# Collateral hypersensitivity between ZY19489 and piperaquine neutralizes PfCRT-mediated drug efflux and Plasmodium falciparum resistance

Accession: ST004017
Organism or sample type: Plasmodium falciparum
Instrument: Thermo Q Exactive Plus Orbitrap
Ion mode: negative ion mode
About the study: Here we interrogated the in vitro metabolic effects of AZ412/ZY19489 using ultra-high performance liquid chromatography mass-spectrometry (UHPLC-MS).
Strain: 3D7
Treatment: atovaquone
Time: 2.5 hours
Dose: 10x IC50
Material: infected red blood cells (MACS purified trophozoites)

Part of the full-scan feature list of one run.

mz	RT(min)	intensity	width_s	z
426.299	19.75	5.9e4	7	-
339.238	19.75	5.4e4	7	-
425.340	19.76	4.4e5	7	1
521.361	19.76	1.1e5	5	-
805.597	19.76	8.5e4	3	-
362.246	19.76	7.8e4	6	-
542.481	19.76	6.6e4	3	-
422.304	19.76	6.3e4	8	-
398.237	19.76	5.5e4	3	-
387.252	19.76	5.5e4	13	-
661.555	19.76	5.4e4	5	-
740.513	19.77	5.2e5	5	1
609.524	19.77	3.5e5	4	1
291.161	19.77	1.9e5	5	-
607.508	19.77	1.6e5	5	1
350.283	19.77	1.1e5	6	-
255.197	19.77	9.9e4	8	-
285.227	19.77	8.0e4	5	-
680.597	19.77	7.5e4	4	-
576.513	19.77	6.3e4	3	-
368.257	19.77	5.6e4	3	-
489.215	19.77	5.3e4	3	-
611.540	19.78	1.3e5	4	-
595.508	19.78	1.1e5	4	-
389.319	19.78	6.6e4	3	-
593.528	19.78	6.1e4	3	-
647.539	19.78	5.6e4	2	-
277.145	19.79	3.8e5	5	1
408.311	19.79	3.5e5	5	1
653.623	19.79	3.1e5	5	1
290.177	19.79	2.8e5	6	1
403.275	19.79	2.4e5	5	-
597.523	19.79	1.3e5	5	-
626.550	19.79	1.2e5	5	-
446.348	19.79	1.0e5	5	-
430.339	19.79	1.0e5	5	-
356.318	19.79	8.9e4	16	-
636.534	19.79	7.3e4	4	-
675.605	19.79	6.9e4	2	-
250.201	19.79	6.8e4	5	-
386.329	19.79	6.7e4	5	-
649.555	19.79	6.5e4	3	-
460.325	19.79	6.5e4	3	-
456.260	19.79	6.2e4	3	-
627.534	19.79	6.2e4	2	-
419.257	19.79	6.0e4	14	-
311.188	19.79	5.9e4	2	-
394.295	19.79	5.8e4	3	-
585.523	19.79	5.6e4	2	-
445.309	19.79	5.5e4	3	-
320.188	19.79	5.4e4	17	-
378.267	19.79	5.4e4	3	-
457.403	19.80	4.9e5	14	1
439.355	19.80	4.8e5	10	1
515.369	19.80	3.3e5	6	1
427.319	19.80	3.1e5	6	1
265.182	19.80	2.4e5	5	-
285.219	19.80	1.8e5	11	-
514.373	19.80	1.6e5	9	-
346.204	19.80	1.4e5	7	-
329.209	19.80	1.2e5	6	-
374.276	19.80	8.9e4	6	-
309.256	19.80	8.1e4	12	-
405.272	19.80	8.0e4	3	-
463.338	19.80	7.9e4	3	-
481.349	19.80	7.8e4	13	-
340.233	19.80	7.1e4	5	-
485.434	19.80	6.7e4	4	-
283.204	19.80	6.5e4	11	-
361.251	19.80	5.9e4	9	-
321.196	19.80	5.8e4	5	-
478.302	19.80	5.8e4	3	-
555.476	19.80	5.8e4	2	-
443.387	19.80	5.7e4	5	-
499.250	19.80	5.7e4	3	-
543.364	19.81	3.4e5	5	1
486.306	19.81	3.0e5	4	-
349.228	19.81	2.9e5	5	-
372.277	19.81	2.1e5	6	-
542.368	19.81	1.6e5	5	-
352.270	19.81	1.3e5	6	-
662.587	19.81	1.3e5	5	1
351.225	19.81	9.0e4	5	-
283.192	19.81	7.0e4	15	-
640.566	19.81	6.3e4	3	-
277.193	19.81	5.4e4	17	-
421.272	19.82	3.7e5	6	1
311.235	19.82	2.4e5	19	-
342.266	19.82	1.2e5	7	-
457.292	19.82	9.4e4	5	-
413.275	19.82	8.3e4	14	-
430.294	19.82	7.3e4	5	-
269.188	19.82	5.2e4	3	-
333.220	19.82	5.2e4	9	-
375.251	19.83	9.2e4	5	-
608.539	19.83	6.8e4	3	-
366.249	19.83	5.3e4	14	-
557.492	19.84	3.1e5	4	1
314.235	19.84	2.8e5	6	1
251.166	19.84	5.2e4	4	-
566.456	19.85	4.2e5	4	1
525.393	19.85	3.2e5	5	1
530.419	19.85	1.8e5	5	1
544.435	19.85	1.6e5	4	-
523.413	19.85	1.4e5	13	-
390.267	19.85	1.4e5	6	-
499.377	19.85	1.1e5	5	-
553.424	19.85	1.1e5	6	-
540.403	19.85	1.0e5	5	-
390.230	19.85	9.4e4	21	-
580.435	19.85	7.9e4	10	-
516.403	19.85	7.6e4	2	-
481.366	19.85	6.9e4	4	-
301.214	19.85	6.4e4	8	-
545.381	19.85	6.0e4	6	-
551.408	19.85	5.7e4	4	-
319.240	19.85	5.6e4	5	-
651.509	19.85	5.3e4	2	-
494.362	19.85	5.2e4	4	-
281.224	19.86	4.2e5	6	1
334.209	19.86	3.4e5	5	-
485.398	19.86	2.3e5	4	-
503.408	19.86	2.2e5	4	1
919.234	19.86	2.0e5	5	1
389.304	19.86	1.8e5	5	-
501.393	19.86	1.6e5	5	-
373.236	19.86	1.5e5	7	-
583.435	19.86	1.4e5	5	-
529.387	19.86	1.2e5	5	-
581.419	19.86	9.7e4	5	-
542.419	19.86	9.4e4	4	-
554.419	19.86	9.4e4	4	-
510.393	19.86	9.0e4	5	-
600.462	19.86	8.9e4	4	-
319.198	19.86	8.6e4	3	-
480.382	19.86	8.6e4	4	-
363.198	19.86	7.6e4	3	-
405.209	19.86	7.6e4	3	-
556.435	19.86	7.4e4	5	-
494.398	19.86	7.4e4	8	-
540.440	19.86	7.4e4	4	-
568.472	19.86	6.2e4	3	-
370.172	19.86	5.4e4	2	-
569.420	19.86	5.4e4	2	-
499.413	19.86	5.3e4	3	-
321.292	19.86	5.3e4	3	-
408.201	19.86	5.2e4	3	-
312.180	19.87	5.0e5	5	1
256.193	19.87	4.7e5	13	1
291.198	19.87	4.6e5	5	1
483.343	19.87	3.8e5	4	1
350.218	19.87	3.3e5	5	-
514.424	19.87	3.1e5	4	1
317.201	19.87	2.8e5	5	-
511.377	19.87	2.5e5	5	1
596.466	19.87	2.0e5	4	-
365.282	19.87	2.0e5	7	-
459.346	19.87	1.9e5	5	-
349.221	19.87	1.7e5	6	-
584.466	19.87	1.6e5	5	1
582.451	19.87	1.5e5	6	1
459.113	19.87	1.3e5	6	2
531.403	19.87	1.2e5	6	-
497.398	19.87	1.2e5	10	-
598.446	19.87	1.1e5	5	-
364.194	19.87	9.3e4	5	-
624.462	19.87	8.8e4	3	-
628.566	19.87	8.5e4	4	-
562.453	19.87	7.7e4	3	-
570.451	19.87	7.3e4	3	-
376.214	19.87	7.2e4	25	-
495.382	19.87	7.2e4	5	-
496.414	19.87	6.9e4	16	-
508.377	19.87	6.5e4	4	-
403.256	19.87	6.3e4	3	-
443.351	19.87	6.2e4	14	-
298.164	19.87	6.2e4	3	-
393.241	19.87	6.1e4	18	-
513.392	19.88	4.0e5	6	1
401.259	19.88	2.1e5	5	-
510.429	19.88	1.3e5	3	-
586.482	19.88	8.9e4	4	-
539.408	19.88	8.6e4	6	-
406.205	19.88	7.7e4	4	-
528.403	19.88	6.8e4	4	-
283.112	19.88	6.0e4	9	-
527.372	19.88	5.6e4	3	-
332.188	19.89	3.4e5	9	1
515.408	19.89	1.6e5	6	-
471.363	19.89	1.6e5	6	-
426.324	19.89	1.4e5	5	-
568.434	19.89	1.2e5	5	-
509.398	19.89	5.8e4	12	-
489.215	19.89	5.7e4	3	-
301.222	19.89	5.5e4	6	-
487.413	19.90	3.1e5	3	1
483.382	19.90	2.3e5	5	1
564.440	19.90	1.1e5	6	-
263.166	19.91	1.9e5	5	-
567.440	19.91	1.8e5	6	-
663.369	19.91	1.5e5	3	-
324.256	19.91	1.2e5	14	-
696.414	19.91	7.2e4	5	-
372.260	19.91	5.4e4	7	-
383.207	19.91	5.2e4	2	-
256.229	19.92	4.0e5	6	-
712.495	19.92	1.1e5	5	-
426.251	19.92	6.6e4	17	-
279.209	19.93	4.6e5	7	1
612.333	19.93	2.1e5	5	1
345.241	19.93	1.8e5	23	-
561.144	19.93	1.5e5	5	-
831.389	19.93	1.2e5	3	-
539.445	19.93	1.1e5	3	-
569.130	19.93	1.0e5	4	-
753.449	19.93	9.2e4	3	-
386.241	19.93	8.8e4	5	-
455.278	19.93	8.6e4	10	-
292.206	19.93	8.0e4	5	-
594.965	19.93	7.9e4	3	-
498.194	19.93	6.9e4	3	-
271.192	19.93	6.7e4	3	-
341.282	19.93	6.1e4	3	-
617.456	19.94	4.8e5	4	1
385.180	19.94	1.4e5	5	-
473.232	19.94	1.3e5	5	-
355.169	19.94	1.3e5	5	-
527.204	19.94	9.5e4	4	-
400.319	19.94	8.1e4	6	-
448.175	19.94	7.8e4	3	-
499.190	19.94	7.8e4	4	-
636.498	19.94	6.4e4	4	-
638.514	19.94	5.9e4	3	-
707.253	19.94	5.7e4	3	-
370.217	19.95	3.7e5	5	1
308.224	19.95	2.9e5	12	1
364.212	19.95	2.3e5	5	-
471.382	19.95	2.2e5	10	1
369.314	19.95	1.7e5	9	-
318.185	19.95	1.5e5	7	-
619.472	19.95	1.5e5	5	-
378.197	19.95	1.1e5	5	-
555.440	19.95	1.0e5	3	-
474.372	19.95	1.0e5	6	-
416.226	19.95	9.3e4	5	-
561.393	19.95	7.9e4	5	-
535.413	19.95	6.4e4	3	-
457.218	19.95	6.3e4	3	-
634.482	19.95	1.0e5	5	-
334.204	19.95	8.9e4	43	-
452.340	19.95	8.7e4	14	-
472.414	19.95	7.7e4	11	-
650.477	19.95	7.4e4	8	-
282.217	19.95	7.3e4	5	-
347.257	19.95	7.0e4	3	-
652.493	19.95	5.9e4	5	-
397.272	19.96	4.4e5	29	-
437.304	19.96	3.1e5	36	1
308.201	19.96	1.8e5	5	-
339.303	19.96	9.9e4	14	-
413.234	19.96	8.8e4	4	-
433.272	19.96	8.2e4	54	-
431.314	19.96	7.2e4	15	-
411.361	19.96	7.0e4	12	-
480.419	19.96	6.2e4	14	-
374.230	19.96	6.1e4	4	-
321.220	19.97	4.4e5	5	1
479.387	19.97	4.2e5	6	1
379.262	19.97	2.4e5	14	-
372.232	19.97	2.3e5	6	-
647.346	19.97	2.2e5	5	1
387.288	19.97	1.8e5	45	-
414.230	19.97	1.3e5	5	-
417.277	19.97	9.5e4	65	-
279.234	19.97	9.2e4	16	-
357.197	19.97	7.6e4	3	-
374.235	19.97	7.4e4	6	-
464.323	19.97	6.9e4	6	-
362.218	19.97	6.6e4	5	-
450.307	19.97	6.4e4	8	-
414.262	19.97	6.4e4	4	-
465.371	19.97	6.2e4	5	-
346.225	19.97	6.0e4	10	-
554.492	19.97	5.7e4	7	-
310.198	19.97	5.6e4	3	-
386.235	19.97	5.4e4	3	-
336.197	19.97	5.4e4	5	-
402.287	19.97	5.4e4	9	-
277.229	19.98	6.9e4	5	-
365.319	19.98	6.0e4	2	-
383.330	19.99	2.4e5	5	1
330.209	19.99	1.6e5	6	-
307.204	19.99	1.5e5	6	-
525.429	19.99	1.1e5	18	-
392.229	19.99	6.3e4	4	-
389.241	19.99	5.2e4	3	-
252.198	20.00	2.7e5	8	-
306.209	20.00	2.3e5	7	1
392.246	20.00	2.1e5	12	1
403.275	20.00	2.0e5	7	-
318.209	20.00	1.7e5	10	-
439.283	20.00	1.6e5	18	-
375.243	20.00	7.8e4	16	-
269.196	20.00	6.0e4	7	-
371.265	20.00	5.9e4	8	-
405.272	20.00	5.5e4	5	-
380.265	20.00	5.4e4	3	-
378.230	20.01	2.0e5	9	-
295.240	20.01	1.5e5	10	-
356.282	20.01	1.4e5	6	-
477.299	20.01	7.4e4	43	-
447.288	20.01	7.4e4	55	-
430.294	20.01	5.4e4	5	-
919.234	20.02	3.5e5	6	1
291.161	20.02	1.7e5	10	-
331.240	20.02	9.9e4	7	-
459.113	20.02	7.0e4	5	-
410.276	20.02	6.5e4	17	-
418.262	20.02	5.6e4	10	-
370.261	20.03	2.8e5	33	-
385.309	20.03	2.1e5	8	1
359.212	20.03	1.5e5	6	-
403.262	20.03	1.2e5	14	-
391.262	20.03	1.2e5	45	-
358.317	20.03	7.2e4	6	-
298.240	20.03	6.7e4	21	-
449.175	20.03	6.7e4	6	-
403.245	20.03	6.4e4	3	-
527.445	20.03	6.0e4	10	-
283.240	20.04	3.0e5	6	1
422.257	20.04	9.8e4	26	-
314.271	20.04	9.2e4	17	-
290.177	20.04	6.4e4	14	-
250.182	20.05	1.7e5	14	-
416.278	20.05	6.7e4	5	-
309.256	20.05	6.3e4	5	-
441.408	20.05	6.0e4	6	-
408.277	20.06	2.9e5	7	1
362.235	20.06	2.0e5	6	-
386.293	20.06	1.2e5	6	-
319.217	20.06	1.1e5	6	-
253.193	20.06	9.7e4	8	-
267.217	20.06	6.9e4	9	-
420.297	20.06	6.3e4	25	-
398.212	20.06	6.1e4	3	-
460.333	20.06	5.7e4	5	-
424.356	20.06	5.4e4	4	-
467.387	20.06	5.3e4	7	-
484.377	20.07	4.0e5	6	1
490.367	20.07	1.4e5	6	-
438.245	20.07	7.0e4	2	-
439.242	20.07	6.6e4	3	-
408.260	20.07	6.6e4	4	-
264.211	20.07	6.2e4	2	-
494.398	20.07	6.0e4	8	-
371.235	20.07	5.7e4	2	-
424.328	20.07	5.5e4	7	-
302.235	20.08	5.3e5	5	1
425.340	20.08	4.1e5	8	1
492.891	20.08	4.1e5	5	-
432.869	20.08	4.1e5	5	-
299.191	20.08	3.9e5	5	1
527.435	20.08	2.9e5	4	1
250.146	20.08	2.3e5	9	-
489.215	20.08	2.3e5	6	1
318.906	20.08	1.9e5	5	-
451.283	20.08	1.5e5	25	-
476.878	20.08	1.1e5	4	-
320.903	20.08	1.0e5	5	-
468.846	20.08	8.8e4	3	-
350.283	20.08	8.7e4	6	-
472.884	20.08	7.0e4	3	-
462.855	20.08	6.5e4	3	-
293.144	20.08	6.1e4	3	-
385.345	20.08	6.0e4	5	-
491.871	20.08	5.3e4	3	-
316.909	20.09	1.8e5	4	-
466.849	20.09	1.4e5	5	-
474.881	20.09	1.3e5	5	-
434.866	20.09	1.1e5	4	-
494.888	20.09	1.0e5	4	-
410.304	20.09	7.1e4	15	-
255.198	20.09	6.8e4	16	-
531.365	20.09	6.5e4	5	-
470.362	20.09	6.4e4	12	-
441.299	20.10	2.9e5	12	1
464.852	20.10	1.5e5	5	-
307.042	20.10	1.0e5	39	-
548.445	20.10	9.6e4	5	-
635.551	20.10	9.2e4	5	-
333.196	20.10	9.0e4	5	-
366.278	20.10	7.9e4	10	-
393.350	20.10	7.5e4	5	-
362.247	20.10	5.6e4	12	-
441.371	20.11	2.0e5	5	-
344.225	20.11	8.3e4	19	-
364.262	20.11	6.7e4	8	-
484.414	20.11	6.2e4	6	-
275.058	20.11	6.0e4	12	-
673.530	20.11	5.5e4	2	-
